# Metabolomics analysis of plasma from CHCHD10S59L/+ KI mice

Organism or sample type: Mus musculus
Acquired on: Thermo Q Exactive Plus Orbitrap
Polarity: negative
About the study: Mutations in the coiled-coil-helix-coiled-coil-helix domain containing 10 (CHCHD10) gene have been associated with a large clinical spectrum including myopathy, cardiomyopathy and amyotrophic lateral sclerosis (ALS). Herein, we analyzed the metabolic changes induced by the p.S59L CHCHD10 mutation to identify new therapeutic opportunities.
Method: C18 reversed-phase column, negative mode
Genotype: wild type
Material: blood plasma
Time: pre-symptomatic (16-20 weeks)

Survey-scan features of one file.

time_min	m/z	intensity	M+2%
11.77	463.308	6.5e5	-
11.77	339.218	4.4e5	-
11.77	347.146	3.8e5	-
11.77	231.932	3.8e5	-
11.77	249.150	2.7e5	-
11.77	323.223	2.2e5	-
11.78	365.195	4.7e5	-
11.78	564.228	2.6e5	-
11.78	279.158	1.2e6	-
11.79	529.268	2.8e5	-
11.79	403.212	2.6e5	-
11.79	354.228	2.5e5	-
11.79	471.312	2.2e5	-
11.80	455.275	4.0e5	-
11.81	360.276	1.2e6	-
11.81	498.254	4.6e5	-
11.81	373.260	2.3e5	-
11.81	505.318	1.9e5	-
11.81	528.264	1.0e6	-
11.81	553.303	3.6e5	-
11.81	90.932	3.0e5	-
11.81	301.203	2.2e5	-
11.82	269.176	4.9e5	-
11.82	118.926	2.9e5	-
11.83	407.281	2.8e5	-
11.83	377.271	2.2e5	-
11.84	647.345	4.0e5	-
11.84	478.318	2.4e5	-
11.84	453.287	2.0e5	-
11.86	401.195	4.3e5	-
11.86	359.264	4.1e5	-
11.86	465.323	3.0e5	-
11.88	279.160	4.0e5	-
11.88	536.231	3.1e5	-
11.88	241.181	7.9e5	-
11.88	355.211	5.8e5	-
11.88	367.250	3.1e5	-
11.88	445.183	3.1e5	-
11.88	580.257	2.9e5	-
11.89	578.311	1.1e6	-
11.89	377.195	1.1e6	-
11.89	209.118	2.4e5	-
11.89	377.234	6.7e5	-
11.89	118.926	3.2e5	-
11.89	350.206	2.0e5	-
11.90	433.183	5.0e5	-
11.90	501.171	2.2e5	-
11.91	311.185	5.1e5	-
11.91	381.229	3.9e5	-
11.91	646.299	1.9e5	-
11.91	648.315	3.4e5	-
11.91	421.260	2.2e5	-
11.92	349.239	4.7e5	-
11.92	676.338	4.2e5	-
11.92	342.229	2.4e5	-
11.92	379.172	2.1e5	-
11.93	117.918	7.7e5	-
11.93	281.176	2.1e5	-
11.93	421.222	5.4e5	-
11.93	481.318	1.9e5	-
11.94	158.978	7.0e5	-
11.94	175.959	4.2e5	-
11.94	283.153	2.0e5	-
11.94	215.165	1.0e6	-
11.95	579.314	3.5e5	-
11.95	201.149	4.7e5	-
11.95	301.239	3.6e5	-
11.95	544.260	3.2e5	-
11.95	118.926	2.8e5	-
11.96	393.266	4.4e5	-
11.96	249.186	1.9e5	-
11.97	471.312	3.3e5	-
11.97	253.145	2.6e5	-
11.97	348.232	1.8e5	-
11.98	270.208	3.6e5	-
11.98	118.926	2.5e5	-
11.98	499.308	2.4e5	-
11.99	279.160	3.7e5	-
12.00	517.316	1.2e6	6
12.00	515.186	6.3e5	-
12.00	441.181	4.5e5	-
12.00	391.138	4.2e5	-
12.00	411.149	3.8e5	-
12.00	583.174	3.6e5	-
12.00	585.303	3.1e5	-
12.00	509.169	2.8e5	-
12.00	369.182	2.8e5	-
12.00	645.436	2.0e5	-
12.00	577.157	1.9e5	-
12.00	347.200	1.9e5	-
12.00	239.165	1.2e6	-
12.00	327.218	6.1e5	-
12.00	315.182	2.1e5	-
12.00	307.154	2.1e5	-
12.00	405.265	2.0e5	-
12.01	445.183	8.9e5	-
12.01	409.133	4.3e5	-
12.01	439.166	3.3e5	-
12.01	250.112	2.8e5	-
12.01	507.153	2.4e5	-
12.02	355.211	5.4e5	-
12.02	513.170	3.1e5	-
12.02	209.118	5.4e5	-
12.02	241.181	3.8e5	-
12.02	359.245	3.0e5	-
12.03	227.165	2.6e5	-
12.03	437.291	2.9e5	-
12.04	512.270	1.0e6	-
12.04	647.345	2.0e5	-
12.04	578.242	4.2e5	-
12.04	553.303	3.9e5	-
12.04	441.316	2.9e5	-
12.05	283.192	1.1e6	-
12.05	305.174	1.9e5	-
12.06	373.203	8.8e5	-
12.06	304.915	4.0e5	-
12.06	118.926	2.9e5	-
12.06	285.208	2.7e5	-
12.06	277.181	2.6e5	-
12.06	304.192	2.5e5	-
12.06	588.899	2.1e5	-
12.06	294.954	2.0e5	-
12.06	160.976	1.1e6	-
12.06	313.239	8.3e5	-
12.06	446.907	6.6e5	-
12.06	341.234	6.2e5	-
12.06	378.175	4.0e5	-
12.06	328.904	3.1e5	-
12.06	295.192	2.6e5	-
12.06	372.902	2.4e5	-
12.08	293.174	1.1e6	-
12.08	520.911	3.6e5	-
12.08	238.932	2.0e5	-
12.08	409.222	2.0e5	-
12.08	347.185	5.1e5	-
12.08	226.966	3.3e5	-
12.08	361.162	2.7e5	-
12.09	384.276	2.1e5	-
12.09	415.172	1.8e5	-
12.10	340.250	5.6e5	-
12.10	90.932	3.1e5	-
12.10	628.327	2.6e5	-
12.10	344.980	2.0e5	-
12.11	604.327	5.1e5	-
12.11	118.926	3.1e5	-
12.11	359.187	1.9e5	-
12.11	260.917	1.9e5	-
12.11	449.292	2.8e5	-
12.13	384.936	8.9e5	-
12.13	277.145	1.3e6	-
12.13	605.332	2.7e5	-
12.13	345.132	2.5e5	-
12.14	405.229	5.6e5	-
12.14	375.255	4.9e5	-
12.14	607.350	3.9e5	-
12.15	443.258	3.2e5	27
12.15	118.926	2.5e5	-
12.15	582.273	1.2e6	8
12.15	543.256	1.1e6	8
12.15	598.268	4.4e5	-
12.15	611.244	4.1e5	-
12.15	298.979	2.5e5	-
12.15	605.227	1.8e5	-
12.16	631.350	6.2e5	11
12.16	650.261	4.2e5	-
12.16	537.239	2.9e5	-
12.16	549.271	2.7e5	-
12.16	471.312	7.8e5	-
12.16	310.239	7.0e5	-
12.17	516.292	3.8e5	-
12.17	221.155	3.5e5	-
12.17	436.308	2.7e5	-
12.17	429.196	1.9e5	-
12.17	403.211	1.1e6	4
12.17	596.252	2.4e5	-
12.17	517.317	1.8e5	-
12.18	383.243	4.9e5	-
12.18	471.199	3.2e5	-
12.18	241.181	2.6e5	-
12.18	325.239	2.0e5	-
12.18	267.197	1.2e6	-
12.18	209.118	1.9e5	-
12.19	582.343	3.3e5	-
12.19	379.211	2.7e5	-
12.19	306.920	1.8e5	-
12.19	357.229	8.4e5	108
12.19	440.890	2.3e5	-
12.19	645.329	2.2e5	-
12.20	255.197	7.8e5	-
12.20	301.239	4.2e5	-
12.20	582.882	2.9e5	-
12.20	337.239	2.5e5	-
12.20	243.197	2.1e5	-
12.20	377.195	4.3e5	-
12.20	201.113	2.1e5	-
12.20	198.931	2.0e5	-
12.21	146.960	5.5e5	-
12.21	415.271	3.5e5	-
12.21	194.924	2.0e5	-
12.22	378.919	1.3e6	-
